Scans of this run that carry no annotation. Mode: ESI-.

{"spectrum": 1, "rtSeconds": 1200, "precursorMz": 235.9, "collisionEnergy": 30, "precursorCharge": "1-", "mz": [103.9, 146.9, 100.8, 104.9, 147.0, 105.0, 114.3, 64.9], "intensity": [100, 53, 37, 36, 35, 32, 32, 30]}

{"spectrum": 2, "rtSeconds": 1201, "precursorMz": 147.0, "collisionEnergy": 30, "mz": [62.0, 102.9, 147.0, 87.9, 89.0, 57.6, 84.9, 136.3], "intensity": [100, 11, 10, 9, 6, 6, 5, 5]}

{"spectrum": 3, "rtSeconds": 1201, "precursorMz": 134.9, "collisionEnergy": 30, "mz": [134.9, 52.7, 59.6, 50.3, 59.0], "intensity": [100, 3, 3, 3, 3]}

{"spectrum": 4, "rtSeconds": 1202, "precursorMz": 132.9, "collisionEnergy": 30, "mz": [132.9, 69.4, 73.4, 125.0, 64.2], "intensity": [100, 3, 3, 3, 3]}

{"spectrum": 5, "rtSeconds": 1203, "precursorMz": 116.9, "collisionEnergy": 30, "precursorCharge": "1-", "mz": [116.9, 99.9, 79.7, 98.5, 53.0, 63.4, 94.1, 52.3], "intensity": [100, 23, 4, 4, 4, 4, 4, 4]}

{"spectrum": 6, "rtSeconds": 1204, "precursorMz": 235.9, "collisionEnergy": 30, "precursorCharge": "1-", "mz": [211.4, 102.9, 103.9, 146.9, 154.4, 155.2, 213.8, 61.7, 52.9, 64.8], "intensity": [100, 71, 66, 65, 48, 45, 42, 40, 39, 39]}

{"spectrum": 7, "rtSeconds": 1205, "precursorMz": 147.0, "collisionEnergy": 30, "mz": [62.0, 102.9, 63.5, 71.1, 50.5, 74.4, 59.3], "intensity": [100, 14, 7, 7, 6, 6, 6]}

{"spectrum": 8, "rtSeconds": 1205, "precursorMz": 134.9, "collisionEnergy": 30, "mz": [134.9, 75.8, 59.0, 55.7, 62.6, 85.8, 51.8], "intensity": [100, 3, 3, 3, 3, 3, 3]}

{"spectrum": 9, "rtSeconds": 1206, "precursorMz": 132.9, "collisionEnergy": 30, "mz": [132.9, 108.5, 115.9, 79.6, 96.3, 108.5], "intensity": [100, 4, 3, 3, 3, 3]}

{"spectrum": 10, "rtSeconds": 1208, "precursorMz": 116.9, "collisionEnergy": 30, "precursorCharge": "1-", "mz": [116.9, 99.9, 112.0, 84.5], "intensity": [100, 23, 4, 4]}

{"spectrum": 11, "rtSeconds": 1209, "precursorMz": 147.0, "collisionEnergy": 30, "mz": [62.0, 147.0, 102.9, 94.8, 69.0, 77.6, 90.9, 60.3, 55.0], "intensity": [100, 12, 12, 8, 8, 7, 7, 7, 6]}

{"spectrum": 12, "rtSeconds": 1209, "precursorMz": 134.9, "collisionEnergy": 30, "mz": [134.9, 66.5, 94.3, 110.5, 82.3, 128.5, 51.2, 58.3], "intensity": [100, 3, 3, 3, 3, 3, 2, 2]}

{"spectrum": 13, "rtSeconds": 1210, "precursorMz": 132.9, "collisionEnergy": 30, "mz": [132.9, 70.9, 108.1, 80.2, 118.1], "intensity": [100, 3, 3, 3, 3]}

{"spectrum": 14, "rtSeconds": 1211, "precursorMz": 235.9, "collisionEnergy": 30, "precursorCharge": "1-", "mz": [103.9, 103.6, 196.1, 144.9, 60.3, 75.9, 92.7, 70.0, 63.7, 53.0], "intensity": [100, 50, 47, 42, 42, 42, 39, 39, 37, 33]}

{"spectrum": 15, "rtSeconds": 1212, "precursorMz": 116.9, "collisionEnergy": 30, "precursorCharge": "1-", "mz": [116.9, 99.9, 109.3, 53.8], "intensity": [100, 27, 4, 4]}

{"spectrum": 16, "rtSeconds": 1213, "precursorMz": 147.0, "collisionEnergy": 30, "mz": [62.0, 102.9, 147.0, 59.0, 82.6, 118.6, 106.7, 71.1, 84.5], "intensity": [100, 16, 9, 9, 7, 7, 7, 6, 6]}

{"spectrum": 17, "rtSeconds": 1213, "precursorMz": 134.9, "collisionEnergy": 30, "mz": [134.9, 51.2, 59.2, 60.3], "intensity": [100, 3, 3, 3]}

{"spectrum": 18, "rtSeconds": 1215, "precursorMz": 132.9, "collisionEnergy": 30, "mz": [132.9, 108.2, 96.2, 89.1, 58.1, 133.0, 50.7, 110.7, 50.2], "intensity": [100, 4, 3, 3, 3, 3, 3, 3, 3]}

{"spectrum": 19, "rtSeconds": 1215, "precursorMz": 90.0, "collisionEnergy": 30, "mz": [90.0, 50.5, 76.9, 80.8, 50.5, 52.2], "intensity": [100, 4, 4, 4, 3, 3]}

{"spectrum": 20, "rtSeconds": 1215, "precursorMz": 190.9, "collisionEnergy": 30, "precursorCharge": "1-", "mz": [102.9, 111.0, 146.9, 171.0, 87.9, 59.0, 143.0, 124.3, 178.9, 159.6], "intensity": [100, 27, 21, 10, 10, 8, 8, 7, 7, 7]}

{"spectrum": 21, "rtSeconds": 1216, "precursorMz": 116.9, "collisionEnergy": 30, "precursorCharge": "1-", "mz": [116.9, 99.9, 73.0, 59.9, 99.4, 82.1, 52.3, 85.9], "intensity": [100, 19, 4, 4, 4, 4, 3, 3]}

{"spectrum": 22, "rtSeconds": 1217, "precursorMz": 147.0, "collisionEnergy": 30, "mz": [62.0, 102.9, 93.1, 128.7, 59.8, 51.6], "intensity": [100, 13, 7, 7, 7, 6]}

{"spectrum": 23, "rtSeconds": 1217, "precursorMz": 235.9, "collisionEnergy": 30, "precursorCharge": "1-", "mz": [103.9, 90.9, 142.7, 146.9, 82.0], "intensity": [100, 40, 38, 37, 35]}

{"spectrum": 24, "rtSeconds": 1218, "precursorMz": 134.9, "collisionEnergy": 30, "mz": [134.9, 56.7, 56.8], "intensity": [100, 3, 3]}

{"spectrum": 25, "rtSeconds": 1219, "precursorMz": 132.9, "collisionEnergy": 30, "mz": [132.9, 102.6, 90.4, 101.4], "intensity": [100, 3, 3, 3]}

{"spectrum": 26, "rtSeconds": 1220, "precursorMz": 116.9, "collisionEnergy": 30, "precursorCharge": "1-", "mz": [116.9, 99.9, 117.0, 108.2, 76.1, 86.7, 59.1, 87.8, 73.7, 69.6], "intensity": [100, 27, 6, 5, 4, 4, 4, 4, 4, 4]}

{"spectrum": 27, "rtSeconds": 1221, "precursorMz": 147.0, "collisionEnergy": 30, "mz": [62.0, 147.0, 102.9, 69.0, 59.0, 71.0, 134.5, 78.7, 61.9, 136.0], "intensity": [100, 12, 11, 10, 8, 8, 7, 7, 7, 7]}

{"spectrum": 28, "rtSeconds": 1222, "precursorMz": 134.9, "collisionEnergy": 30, "mz": [134.9, 93.1, 105.9], "intensity": [100, 3, 2]}

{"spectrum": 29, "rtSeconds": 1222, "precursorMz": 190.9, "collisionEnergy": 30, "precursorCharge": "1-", "mz": [102.9, 111.0, 146.9, 171.0, 87.0, 85.0, 143.0, 62.0, 154.8, 63.5], "intensity": [100, 24, 21, 13, 11, 10, 9, 8, 7, 7]}

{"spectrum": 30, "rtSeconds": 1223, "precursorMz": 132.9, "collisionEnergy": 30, "mz": [132.9, 72.9, 99.1, 116.4, 60.7, 97.1], "intensity": [100, 3, 3, 3, 3, 3]}

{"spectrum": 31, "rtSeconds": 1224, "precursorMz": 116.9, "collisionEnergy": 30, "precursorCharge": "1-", "mz": [116.9, 99.9, 77.4, 78.5, 90.9, 93.2, 59.2, 63.2, 57.7, 50.6], "intensity": [100, 24, 5, 5, 5, 5, 4, 4, 4, 4]}

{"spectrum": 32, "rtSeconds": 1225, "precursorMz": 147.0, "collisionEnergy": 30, "mz": [62.0, 102.9, 147.0, 87.9, 100.6, 66.0, 128.6], "intensity": [100, 14, 10, 8, 7, 7, 6]}

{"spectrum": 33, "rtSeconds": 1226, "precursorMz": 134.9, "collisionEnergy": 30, "mz": [134.9, 110.4, 55.1], "intensity": [100, 4, 3]}

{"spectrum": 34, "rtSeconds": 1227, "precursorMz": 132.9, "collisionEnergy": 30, "mz": [132.9, 91.5, 118.3, 130.2, 68.8, 91.5, 84.9, 112.2], "intensity": [100, 4, 3, 3, 3, 3, 3, 3]}

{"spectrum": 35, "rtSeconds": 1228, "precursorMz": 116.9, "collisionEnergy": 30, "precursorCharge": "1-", "mz": [116.9, 99.9, 56.5, 65.8, 55.9, 55.5, 57.8], "intensity": [100, 22, 4, 4, 4, 4, 3]}

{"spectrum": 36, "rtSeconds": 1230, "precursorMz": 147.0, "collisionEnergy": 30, "mz": [62.0, 102.9, 130.0, 87.5, 147.0, 71.6, 134.7, 79.9, 70.2, 87.6], "intensity": [100, 13, 9, 7, 7, 7, 7, 7, 7, 7]}

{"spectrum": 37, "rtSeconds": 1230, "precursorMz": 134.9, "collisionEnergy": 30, "mz": [134.9, 135.1, 68.2, 124.8, 73.8, 65.5, 117.0], "intensity": [100, 5, 3, 3, 3, 3, 3]}

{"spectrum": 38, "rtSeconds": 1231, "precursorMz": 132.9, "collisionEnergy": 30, "mz": [132.9, 54.5, 96.2, 124.1, 58.3, 52.6], "intensity": [100, 4, 3, 3, 3, 3]}

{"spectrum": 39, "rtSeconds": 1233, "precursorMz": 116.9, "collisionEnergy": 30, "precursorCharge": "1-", "mz": [116.9, 99.9, 93.8, 88.0, 64.1, 117.0, 72.9], "intensity": [100, 29, 5, 5, 4, 4, 4]}

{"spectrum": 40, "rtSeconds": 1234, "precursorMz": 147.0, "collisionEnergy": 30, "mz": [62.0, 147.0, 102.9, 59.0, 69.0, 111.2, 93.9, 66.7, 74.2], "intensity": [100, 15, 11, 8, 8, 7, 7, 6, 6]}

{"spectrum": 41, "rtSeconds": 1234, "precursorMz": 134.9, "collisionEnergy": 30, "mz": [134.9, 73.0, 114.5, 54.7, 59.7, 54.0, 59.5], "intensity": [100, 3, 3, 3, 3, 3, 3]}

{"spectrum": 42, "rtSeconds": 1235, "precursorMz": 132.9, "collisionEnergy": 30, "mz": [132.9, 54.2, 90.5, 58.8, 75.9], "intensity": [100, 3, 3, 3, 3]}

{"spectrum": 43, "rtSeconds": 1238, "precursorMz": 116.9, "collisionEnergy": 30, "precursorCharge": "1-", "mz": [116.9, 99.9, 51.8, 83.4, 82.5], "intensity": [100, 23, 4, 4, 4]}

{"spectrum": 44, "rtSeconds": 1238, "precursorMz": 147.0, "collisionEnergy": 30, "mz": [62.0, 102.9, 147.0, 59.0, 56.2, 52.4, 64.5], "intensity": [100, 19, 11, 9, 9, 8, 8]}

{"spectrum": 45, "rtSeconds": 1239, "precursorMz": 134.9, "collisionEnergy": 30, "mz": [134.9, 111.4, 57.0, 68.5, 81.3, 57.4, 55.6, 60.2, 57.8, 51.5], "intensity": [100, 3, 3, 3, 3, 3, 3, 3, 3, 3]}

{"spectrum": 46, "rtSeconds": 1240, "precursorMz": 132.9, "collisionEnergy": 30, "mz": [132.9, 85.2, 107.2, 61.7, 70.4, 67.4, 62.5, 51.8], "intensity": [100, 3, 3, 3, 3, 3, 3, 3]}

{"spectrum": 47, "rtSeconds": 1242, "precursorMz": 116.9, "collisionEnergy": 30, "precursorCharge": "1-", "mz": [116.9, 99.9, 93.3, 70.2, 65.1], "intensity": [100, 30, 5, 4, 4]}

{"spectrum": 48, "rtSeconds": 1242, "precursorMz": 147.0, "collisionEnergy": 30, "mz": [62.0, 147.0, 87.9, 59.0, 69.5, 63.3, 52.3, 62.7], "intensity": [100, 10, 7, 7, 7, 7, 6, 6]}

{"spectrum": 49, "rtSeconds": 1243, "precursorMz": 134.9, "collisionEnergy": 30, "mz": [134.9, 85.0, 83.2, 76.5, 128.0, 52.5, 51.1, 57.6], "intensity": [100, 3, 3, 3, 3, 3, 3, 3]}

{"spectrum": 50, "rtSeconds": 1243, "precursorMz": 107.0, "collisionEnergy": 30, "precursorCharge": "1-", "mz": [66.0, 65.0, 107.0, 91.9, 79.7, 103.9, 57.1], "intensity": [100, 21, 14, 8, 7, 7, 7]}

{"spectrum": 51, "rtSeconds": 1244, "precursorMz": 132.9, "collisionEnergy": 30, "mz": [132.9, 78.5, 53.7, 50.7, 60.4], "intensity": [100, 3, 3, 3, 3]}

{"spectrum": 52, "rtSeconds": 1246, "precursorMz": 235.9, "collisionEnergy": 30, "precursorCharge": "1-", "mz": [211.4, 103.9, 146.9, 102.9, 181.4, 61.4, 75.4, 82.1, 74.5, 65.7], "intensity": [100, 97, 84, 68, 52, 50, 50, 49, 47, 46]}

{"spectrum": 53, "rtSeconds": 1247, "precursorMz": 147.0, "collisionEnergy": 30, "mz": [62.0, 147.0, 102.9, 74.7, 53.8, 113.4, 69.0], "intensity": [100, 15, 8, 8, 8, 8, 7]}

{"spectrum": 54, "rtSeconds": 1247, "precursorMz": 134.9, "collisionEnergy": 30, "mz": [134.9, 135.0, 81.6, 62.4, 116.5, 58.8], "intensity": [100, 4, 3, 3, 3, 3]}

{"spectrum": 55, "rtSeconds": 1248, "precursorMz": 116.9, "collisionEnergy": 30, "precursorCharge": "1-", "mz": [116.9, 99.9], "intensity": [100, 25]}

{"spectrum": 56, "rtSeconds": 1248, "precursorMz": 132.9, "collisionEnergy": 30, "mz": [132.9, 54.4, 58.5, 114.7], "intensity": [100, 4, 3, 3]}

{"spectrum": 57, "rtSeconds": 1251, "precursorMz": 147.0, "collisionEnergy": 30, "mz": [62.0, 147.0, 102.9, 125.5, 69.6, 76.6, 59.1], "intensity": [100, 10, 10, 9, 8, 8, 7]}

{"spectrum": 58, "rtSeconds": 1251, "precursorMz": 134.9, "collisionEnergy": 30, "mz": [134.9, 134.9, 116.7, 113.2], "intensity": [100, 4, 3, 3]}

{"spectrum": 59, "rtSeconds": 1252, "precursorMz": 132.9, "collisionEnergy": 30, "mz": [132.9, 56.0, 59.5, 97.5, 127.2, 70.5, 55.3, 106.0, 68.1], "intensity": [100, 4, 4, 4, 4, 4, 4, 4, 3]}

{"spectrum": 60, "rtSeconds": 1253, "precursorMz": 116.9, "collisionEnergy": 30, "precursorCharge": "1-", "mz": [116.9, 99.9, 51.7, 59.8], "intensity": [100, 25, 5, 4]}

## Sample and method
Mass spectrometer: Thermo Q Exactive HF hybrid Orbitrap
Run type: pooled QC
Run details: material: HEK cells; chromatography: HILIC; XBridge BEH Amide (100 x 2.1mm,2.5um)
Project: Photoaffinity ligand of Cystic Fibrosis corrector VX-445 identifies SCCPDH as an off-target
